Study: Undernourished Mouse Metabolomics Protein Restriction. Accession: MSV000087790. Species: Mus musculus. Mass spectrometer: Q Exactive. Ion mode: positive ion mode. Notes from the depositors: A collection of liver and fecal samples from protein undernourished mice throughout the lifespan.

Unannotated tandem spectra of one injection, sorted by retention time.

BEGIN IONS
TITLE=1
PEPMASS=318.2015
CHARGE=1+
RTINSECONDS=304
318.201 19
283.165 6
209.120 6
157.091 43
139.080 6
123.085 9
121.105 9
115.079 14
111.047 10
109.104 6
109.068 15
107.089 7
101.063 14
99.047 100
97.068 52
95.088 17
93.072 7
81.073 6
79.057 7
73.067 7
69.072 9
57.036 11
END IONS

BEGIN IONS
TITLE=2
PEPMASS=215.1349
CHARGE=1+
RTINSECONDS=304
179.112 5
178.816 5
155.165 5
123.084 19
121.105 5
109.104 6
101.063 8
99.047 42
97.068 100
95.088 18
83.052 5
79.057 9
74.099 6
69.072 12
67.056 12
59.051 12
57.035 14
55.056 9
END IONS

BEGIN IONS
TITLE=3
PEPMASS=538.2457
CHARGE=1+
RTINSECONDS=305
267.094 78
249.083 11
148.008 16
147.070 13
145.054 6
137.064 17
129.059 21
127.043 9
123.048 13
111.048 7
107.053 5
105.037 100
97.032 20
95.088 5
95.052 6
91.057 12
85.031 71
83.052 10
75.047 5
71.051 63
69.036 10
57.035 10
END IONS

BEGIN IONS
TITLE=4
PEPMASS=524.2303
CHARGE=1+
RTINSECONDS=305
409.440 4
267.094 52
249.084 5
231.072 5
145.054 54
127.043 24
123.048 21
115.043 4
109.032 11
107.088 4
105.037 100
99.047 6
97.031 67
91.057 52
87.047 5
85.031 21
81.036 9
79.057 7
71.051 7
69.036 20
61.030 4
57.036 4
END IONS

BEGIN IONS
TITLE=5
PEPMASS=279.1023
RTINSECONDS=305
279.102 100
250.122 2
219.063 39
201.053 29
173.057 4
171.041 2
149.028 48
123.084 2
97.068 2
57.072 2
END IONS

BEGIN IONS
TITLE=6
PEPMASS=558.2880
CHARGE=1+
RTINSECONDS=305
493.237 12
475.225 8
369.182 6
287.136 22
285.120 11
255.109 7
253.094 5
219.108 21
203.114 5
201.097 5
195.087 7
189.097 10
163.081 12
151.080 24
149.064 7
137.064 100
126.026 9
123.048 15
122.040 6
121.069 6
107.053 5
91.057 6
END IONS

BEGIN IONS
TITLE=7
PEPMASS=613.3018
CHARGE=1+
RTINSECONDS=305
516.314 20
498.303 46
480.292 61
462.281 100
337.263 44
319.252 22
227.150 18
213.171 10
209.139 23
208.070 16
199.154 16
185.138 10
171.122 11
159.122 11
157.106 14
145.106 12
133.106 9
131.089 9
126.026 79
119.089 13
105.073 12
81.072 11
END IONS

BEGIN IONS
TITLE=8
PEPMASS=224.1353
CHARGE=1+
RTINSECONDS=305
224.135 100
200.978 3
165.060 35
159.974 5
155.979 3
141.964 2
121.069 23
119.053 8
113.967 7
105.048 3
95.052 3
93.073 65
91.057 15
79.057 21
72.939 2
60.083 9
58.067 12
53.040 2
END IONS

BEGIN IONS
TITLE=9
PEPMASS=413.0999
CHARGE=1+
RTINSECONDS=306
413.099 53
293.038 100
288.130 11
285.084 10
277.044 4
273.084 15
272.135 4
225.046 4
183.034 22
179.040 4
165.023 66
153.023 57
147.049 22
141.023 39
129.022 21
119.053 5
113.027 13
107.053 4
105.037 5
97.032 3
END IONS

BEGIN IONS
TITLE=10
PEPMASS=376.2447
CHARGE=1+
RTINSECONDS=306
341.205 15
323.196 16
199.103 16
169.091 17
157.091 56
137.100 18
123.084 50
121.105 13
115.079 19
113.063 19
111.084 17
109.104 14
109.068 32
101.063 27
99.047 100
97.068 80
95.088 20
93.073 15
81.072 16
79.057 12
69.072 13
55.056 14
END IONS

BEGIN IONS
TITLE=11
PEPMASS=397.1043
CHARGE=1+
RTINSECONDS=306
397.102 30
277.043 100
273.085 10
272.135 7
259.033 4
183.034 5
167.040 5
165.023 41
153.023 58
147.049 12
125.027 24
113.027 34
107.949 3
107.052 4
97.068 3
97.031 14
95.089 4
81.073 4
END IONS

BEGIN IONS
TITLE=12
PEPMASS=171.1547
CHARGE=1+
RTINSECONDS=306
171.155 100
148.982 13
130.971 7
125.100 10
111.084 12
111.048 3
107.089 4
100.115 4
93.073 6
89.943 5
89.074 90
87.980 3
83.088 29
79.057 3
72.047 99
55.056 26
END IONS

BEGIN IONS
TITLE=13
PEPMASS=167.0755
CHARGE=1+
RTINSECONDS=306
167.076 100
152.051 5
149.101 3
124.055 4
123.048 12
121.105 5
121.069 3
109.068 4
107.089 3
107.052 3
106.044 4
95.052 2
84.962 15
81.072 3
79.057 5
78.049 10
69.007 2
END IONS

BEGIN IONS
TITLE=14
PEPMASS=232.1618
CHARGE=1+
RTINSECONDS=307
215.133 5
139.080 4
137.100 13
125.064 4
123.084 16
115.079 6
109.105 8
101.063 10
99.047 28
97.068 100
95.089 19
79.057 8
69.072 9
67.056 4
59.051 7
57.035 7
55.056 5
END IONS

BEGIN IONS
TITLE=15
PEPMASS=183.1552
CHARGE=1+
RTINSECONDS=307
159.974 4
156.143 8
131.978 3
123.084 4
113.967 15
100.078 3
72.939 3
72.083 100
57.072 16
56.944 3
END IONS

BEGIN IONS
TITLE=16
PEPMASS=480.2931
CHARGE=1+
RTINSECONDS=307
480.293 15
462.281 22
355.273 8
337.261 17
319.252 9
161.138 11
159.122 15
157.106 7
147.121 10
145.106 6
133.105 8
126.026 100
121.105 7
119.089 9
109.105 7
108.015 6
107.089 6
105.073 13
95.089 12
93.073 10
81.073 11
67.056 8
END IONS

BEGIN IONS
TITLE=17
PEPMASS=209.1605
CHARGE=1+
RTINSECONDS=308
209.160 62
165.133 100
151.117 5
149.137 5
149.101 16
149.064 5
123.121 8
123.084 10
121.105 17
121.069 7
119.089 5
111.048 5
109.068 16
107.089 10
105.073 6
95.088 9
95.052 8
91.057 5
81.072 8
81.036 13
69.072 5
69.036 10
END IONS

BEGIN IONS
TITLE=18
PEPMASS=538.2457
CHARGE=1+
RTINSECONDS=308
267.095 69
249.083 4
231.072 7
147.070 7
145.054 49
129.059 21
127.043 29
123.048 18
111.048 6
109.032 6
105.037 100
99.047 8
97.031 56
91.057 35
85.031 77
83.052 7
81.036 9
71.051 65
69.036 15
61.030 7
57.035 7
53.040 5
END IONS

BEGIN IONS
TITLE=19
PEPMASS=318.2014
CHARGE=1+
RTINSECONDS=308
318.201 18
301.174 11
283.162 9
183.108 8
157.091 44
137.101 11
125.063 12
123.084 20
115.079 35
113.063 10
111.048 8
109.105 8
109.068 13
101.063 51
99.047 100
97.068 99
95.088 17
81.072 9
69.072 19
59.051 16
57.035 15
55.056 12
END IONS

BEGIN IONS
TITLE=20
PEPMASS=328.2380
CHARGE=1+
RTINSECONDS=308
328.237 95
135.085 11
100.115 100
72.083 30
58.067 23
END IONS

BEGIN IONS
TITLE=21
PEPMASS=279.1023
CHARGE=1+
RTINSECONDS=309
279.102 100
219.064 43
201.053 30
181.173 2
173.057 6
149.028 58
148.052 2
147.049 2
121.032 3
95.088 2
95.052 2
69.072 2
57.072 3
END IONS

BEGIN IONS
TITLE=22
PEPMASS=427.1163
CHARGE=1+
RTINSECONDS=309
427.114 42
409.106 19
303.097 16
291.059 100
285.085 51
277.041 9
257.090 11
256.080 9
229.092 14
197.051 9
179.039 55
167.039 91
163.045 12
153.059 7
153.023 8
149.028 11
141.059 7
125.027 79
121.032 9
113.027 22
107.052 41
97.031 32
END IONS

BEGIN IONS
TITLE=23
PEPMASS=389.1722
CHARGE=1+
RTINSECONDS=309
389.169 30
371.161 11
354.772 8
339.131 13
209.087 20
193.092 9
181.055 39
177.060 13
175.082 7
167.075 100
167.014 7
163.081 9
142.903 7
137.064 25
133.070 6
131.053 15
119.089 7
107.053 10
105.073 9
103.057 10
85.031 6
55.020 13
END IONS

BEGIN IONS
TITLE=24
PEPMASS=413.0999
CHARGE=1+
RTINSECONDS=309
413.098 52
293.038 100
288.132 99
277.225 6
273.085 14
272.137 13
189.117 8
183.033 19
165.023 52
164.076 6
153.023 43
147.049 15
141.023 34
134.101 9
129.022 21
124.079 7
120.084 16
119.053 6
113.027 11
105.037 7
81.072 8
67.056 9
END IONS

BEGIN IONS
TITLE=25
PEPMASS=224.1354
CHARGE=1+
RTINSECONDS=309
224.135 100
200.978 4
165.060 37
159.974 4
155.979 2
141.963 5
121.069 22
119.053 7
113.967 10
105.048 3
103.057 2
97.972 2
95.052 3
93.073 67
91.057 18
79.057 21
77.041 2
72.939 3
60.083 11
58.067 14
56.944 2
53.041 2
END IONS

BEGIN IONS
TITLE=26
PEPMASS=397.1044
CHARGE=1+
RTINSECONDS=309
397.104 86
285.085 13
277.043 100
273.084 29
272.136 15
259.031 4
191.039 3
189.024 5
183.034 17
179.039 4
167.039 6
165.023 65
153.023 68
147.049 32
125.027 52
119.053 6
113.027 34
97.032 27
END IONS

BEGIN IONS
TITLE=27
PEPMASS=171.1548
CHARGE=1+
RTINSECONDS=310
171.155 88
153.096 3
148.982 8
130.970 5
125.100 9
111.084 10
111.048 3
107.954 3
93.073 3
89.943 7
89.074 82
83.088 26
72.047 100
69.072 5
55.056 20
END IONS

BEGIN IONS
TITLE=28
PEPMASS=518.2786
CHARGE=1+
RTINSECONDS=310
482.296 4
267.094 63
249.082 8
231.073 3
164.097 3
147.070 8
145.054 7
129.059 20
128.021 4
127.043 8
126.026 12
123.048 8
111.047 7
105.037 100
97.031 16
85.031 59
83.052 9
81.036 3
79.057 4
71.051 61
69.036 5
57.036 8
END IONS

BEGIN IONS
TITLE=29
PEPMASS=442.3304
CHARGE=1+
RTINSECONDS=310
389.281 31
371.269 100
353.258 65
335.248 19
317.234 6
273.140 9
211.154 7
197.139 9
183.122 8
171.122 6
169.106 6
159.122 7
157.106 12
147.049 7
145.106 9
119.090 8
107.089 7
105.073 10
95.088 18
93.073 12
81.072 13
79.057 7
END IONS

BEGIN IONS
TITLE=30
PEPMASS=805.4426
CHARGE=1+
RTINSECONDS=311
699.397 6
668.356 15
593.350 10
591.335 7
468.262 11
344.182 21
343.175 58
330.168 5
303.180 37
285.168 6
283.153 3
272.136 35
271.153 4
258.121 8
180.108 100
166.091 4
164.076 11
138.096 8
136.080 6
124.080 17
120.085 4
107.053 5
END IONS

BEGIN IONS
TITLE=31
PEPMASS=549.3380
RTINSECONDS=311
514.296 4
496.287 12
478.276 44
460.265 6
335.246 7
307.252 7
253.204 5
199.154 5
197.138 7
171.122 7
159.122 6
145.106 6
143.090 4
126.026 25
119.089 6
108.056 25
107.052 100
105.073 5
105.037 7
97.031 7
93.073 4
79.057 7
END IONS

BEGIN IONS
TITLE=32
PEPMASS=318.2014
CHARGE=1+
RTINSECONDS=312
318.201 14
301.173 14
283.162 8
183.108 14
157.091 34
155.112 9
143.075 11
137.101 10
125.063 9
123.085 29
115.079 44
113.063 12
111.084 12
111.047 10
109.105 12
109.068 14
101.063 55
99.084 9
99.047 77
97.068 100
95.089 24
59.051 14
END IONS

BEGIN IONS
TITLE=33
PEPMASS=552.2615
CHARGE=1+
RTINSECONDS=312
267.094 75
249.083 9
164.097 4
147.070 9
145.054 6
129.059 21
127.043 7
123.048 8
111.047 7
105.037 100
99.047 4
97.031 17
85.031 66
83.052 8
81.036 3
71.051 57
69.036 5
57.036 7
END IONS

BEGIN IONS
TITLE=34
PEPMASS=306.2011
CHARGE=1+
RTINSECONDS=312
123.084 8
113.063 100
111.084 10
101.136 6
101.063 19
99.047 7
98.039 6
97.068 26
95.052 7
81.073 5
79.057 7
71.051 10
69.072 12
67.056 11
65.041 5
59.051 8
57.036 8
55.056 6
END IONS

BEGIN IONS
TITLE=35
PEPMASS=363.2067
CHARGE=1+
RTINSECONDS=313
345.195 53
291.204 6
261.135 9
233.139 100
159.064 7
156.107 91
149.079 35
142.091 10
132.052 20
131.068 7
114.095 12
114.041 9
109.105 5
102.040 15
93.073 5
86.099 13
85.067 29
81.072 7
78.040 10
72.047 15
67.056 5
57.072 66
END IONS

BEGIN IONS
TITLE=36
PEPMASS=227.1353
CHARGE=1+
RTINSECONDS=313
227.135 100
181.128 17
169.091 8
163.117 57
145.106 27
135.121 41
123.084 13
121.105 13
119.089 9
117.074 10
109.068 10
107.089 26
107.052 9
95.089 37
95.052 7
93.073 35
83.088 7
81.072 20
79.057 20
69.072 7
67.056 15
55.056 10
END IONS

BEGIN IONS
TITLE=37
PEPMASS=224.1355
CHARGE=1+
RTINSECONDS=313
224.135 100
200.979 4
165.060 43
159.974 5
155.980 5
121.069 24
119.053 9
113.967 9
105.048 2
103.057 2
97.972 3
95.052 5
93.073 74
91.057 24
79.057 28
77.041 3
60.083 6
58.067 13
56.944 3
53.041 4
END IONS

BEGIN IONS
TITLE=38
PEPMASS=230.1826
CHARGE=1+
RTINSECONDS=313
212.171 100
194.160 3
184.175 7
167.148 9
166.164 17
159.122 4
149.137 17
121.105 4
111.084 5
109.105 3
107.089 10
100.079 3
97.068 6
95.089 5
93.073 11
83.088 18
81.072 11
69.072 20
67.056 8
57.072 4
55.056 9
END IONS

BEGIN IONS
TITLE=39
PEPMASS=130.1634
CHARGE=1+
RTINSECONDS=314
130.163 100
113.967 4
103.057 3
92.885 2
88.115 48
87.007 14
84.083 4
78.001 3
74.099 12
74.026 11
70.067 2
58.897 1
57.072 8
END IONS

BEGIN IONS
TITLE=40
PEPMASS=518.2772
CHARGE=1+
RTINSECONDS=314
482.296 5
267.094 66
249.083 7
167.075 5
147.070 10
145.054 6
137.064 6
129.059 24
128.022 9
127.043 5
126.026 18
123.048 7
111.048 8
107.089 6
105.037 100
97.031 14
95.088 5
85.031 58
83.052 8
79.057 5
71.051 51
57.035 7
END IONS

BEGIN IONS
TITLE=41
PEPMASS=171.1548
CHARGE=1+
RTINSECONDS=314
171.155 88
148.982 6
130.971 5
125.100 4
113.063 4
111.084 10
107.089 4
93.073 6
89.943 7
89.074 84
83.088 31
72.047 100
69.072 4
55.056 26
END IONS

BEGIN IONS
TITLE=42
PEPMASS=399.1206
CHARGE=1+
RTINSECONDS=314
399.119 72
293.075 4
287.099 8
278.046 4
275.100 11
251.062 6
181.055 16
169.055 16
165.023 5
163.044 4
153.023 3
139.043 7
125.027 46
107.053 100
97.032 22
93.073 4
END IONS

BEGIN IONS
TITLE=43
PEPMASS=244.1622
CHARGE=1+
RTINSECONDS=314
227.135 100
209.123 9
181.128 9
169.091 99
167.111 8
164.858 7
163.117 24
145.106 12
135.121 19
123.084 33
121.105 9
109.068 42
107.089 9
95.089 14
93.073 17
86.029 5
83.088 7
81.072 23
80.911 5
79.057 8
67.057 5
END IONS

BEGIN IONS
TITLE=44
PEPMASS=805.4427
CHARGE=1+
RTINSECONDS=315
805.438 4
699.397 6
668.354 16
593.352 10
591.339 7
468.263 10
344.182 18
343.176 51
330.166 4
303.179 40
285.169 9
272.136 38
258.120 4
180.108 100
164.077 12
138.096 9
136.080 5
134.100 4
124.080 12
107.052 3
END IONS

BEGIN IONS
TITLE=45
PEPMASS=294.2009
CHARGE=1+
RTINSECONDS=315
259.162 100
245.146 12
227.136 20
203.134 52
189.118 15
189.103 4
157.127 5
153.096 9
135.085 13
125.100 75
117.840 3
107.089 25
97.104 62
93.073 9
83.088 25
81.073 7
79.057 14
69.072 6
67.056 10
57.035 6
55.056 30
55.020 4
END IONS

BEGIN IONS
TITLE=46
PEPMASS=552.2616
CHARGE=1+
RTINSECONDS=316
267.095 56
259.006 7
253.193 8
249.083 10
147.122 9
145.054 7
129.058 15
123.048 7
107.052 12
105.037 100
99.047 7
97.032 18
85.031 59
83.052 9
79.057 12
76.072 5
71.051 50
69.036 7
66.078 6
57.036 13
END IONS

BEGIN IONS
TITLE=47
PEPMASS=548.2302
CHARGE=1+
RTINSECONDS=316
267.094 26
249.084 4
231.072 4
127.043 8
107.053 48
105.037 100
69.036 9
END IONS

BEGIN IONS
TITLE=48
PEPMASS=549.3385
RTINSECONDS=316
496.290 3
478.277 12
268.098 15
267.095 22
127.043 8
126.026 8
108.056 15
107.053 52
106.040 32
105.037 100
95.052 3
79.057 3
69.036 11
END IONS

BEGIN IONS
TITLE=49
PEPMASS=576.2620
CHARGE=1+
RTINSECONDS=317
576.260 4
302.086 4
301.080 4
267.095 62
249.084 5
231.073 5
177.022 3
138.067 4
137.064 30
127.043 8
107.052 53
105.037 100
97.032 4
95.052 3
81.072 4
69.036 7
END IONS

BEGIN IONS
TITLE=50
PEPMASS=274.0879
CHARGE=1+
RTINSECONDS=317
274.088 100
257.146 11
239.171 5
221.160 7
212.116 6
193.127 6
165.096 15
154.026 56
153.023 63
148.052 46
147.048 25
123.084 17
120.056 8
119.089 5
119.053 9
113.063 6
109.104 10
101.063 5
97.068 5
95.089 10
81.072 8
67.056 5
END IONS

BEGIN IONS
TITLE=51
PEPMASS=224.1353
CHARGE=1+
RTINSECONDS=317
224.135 100
200.978 3
165.060 38
159.974 6
155.980 4
141.963 4
121.069 22
119.053 9
113.968 8
105.048 3
103.057 3
95.052 5
93.073 73
91.057 20
79.057 21
72.939 2
60.083 9
58.067 12
53.040 3
END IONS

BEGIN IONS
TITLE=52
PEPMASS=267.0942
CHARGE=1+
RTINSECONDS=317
249.119 18
127.043 8
105.037 100
97.031 5
95.052 4
69.036 12
END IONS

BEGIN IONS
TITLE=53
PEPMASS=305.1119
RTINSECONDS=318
287.100 8
185.050 3
181.055 10
180.107 100
167.039 16
141.059 5
121.092 6
120.085 9
107.053 43
END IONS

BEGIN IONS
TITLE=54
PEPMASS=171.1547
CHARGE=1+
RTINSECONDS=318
171.155 100
148.982 11
136.001 3
130.970 6
125.100 3
113.064 7
111.084 14
109.104 13
107.089 7
93.073 6
89.943 6
89.074 84
83.088 31
72.047 96
69.072 3
55.056 26
END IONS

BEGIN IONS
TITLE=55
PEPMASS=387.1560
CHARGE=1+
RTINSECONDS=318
387.156 27
357.142 10
337.116 4
191.076 42
181.055 21
173.065 5
167.075 15
163.081 15
151.044 32
148.056 6
137.064 100
131.054 11
122.040 7
118.045 4
107.053 4
103.057 13
91.057 3
END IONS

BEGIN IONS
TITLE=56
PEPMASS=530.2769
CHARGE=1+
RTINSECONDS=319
267.094 70
249.083 10
164.096 4
147.070 10
145.054 6
129.059 26
127.043 9
123.048 8
111.048 8
105.037 100
99.047 3
97.031 15
85.031 62
83.052 7
81.036 4
71.051 56
69.036 5
57.036 7
END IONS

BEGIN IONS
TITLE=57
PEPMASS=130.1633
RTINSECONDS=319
130.163 100
107.013 2
103.058 3
88.115 44
87.007 13
86.099 2
85.067 3
84.083 3
78.001 5
74.099 10
74.026 10
57.072 11
END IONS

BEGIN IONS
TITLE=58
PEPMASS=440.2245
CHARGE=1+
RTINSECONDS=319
340.680 4
319.200 100
301.189 13
283.178 8
265.251 4
255.179 5
213.132 4
203.113 15
177.096 10
172.899 4
165.096 39
163.081 9
151.080 9
149.101 8
137.101 7
135.084 6
125.100 5
119.011 4
107.089 5
93.073 6
81.072 5
70.986 3
END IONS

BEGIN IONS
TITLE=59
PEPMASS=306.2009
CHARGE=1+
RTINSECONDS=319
181.111 29
180.108 28
123.084 3
120.085 5
113.063 100
111.084 15
108.056 5
107.053 10
101.063 14
99.047 9
98.040 4
97.068 32
95.089 3
95.052 9
81.072 5
79.057 9
71.051 6
69.072 18
67.056 15
59.051 8
57.036 13
55.056 7
END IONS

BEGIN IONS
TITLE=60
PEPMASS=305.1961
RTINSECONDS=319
287.100 7
181.055 7
180.107 100
167.039 10
162.096 4
141.059 4
121.092 6
120.085 11
107.052 28
END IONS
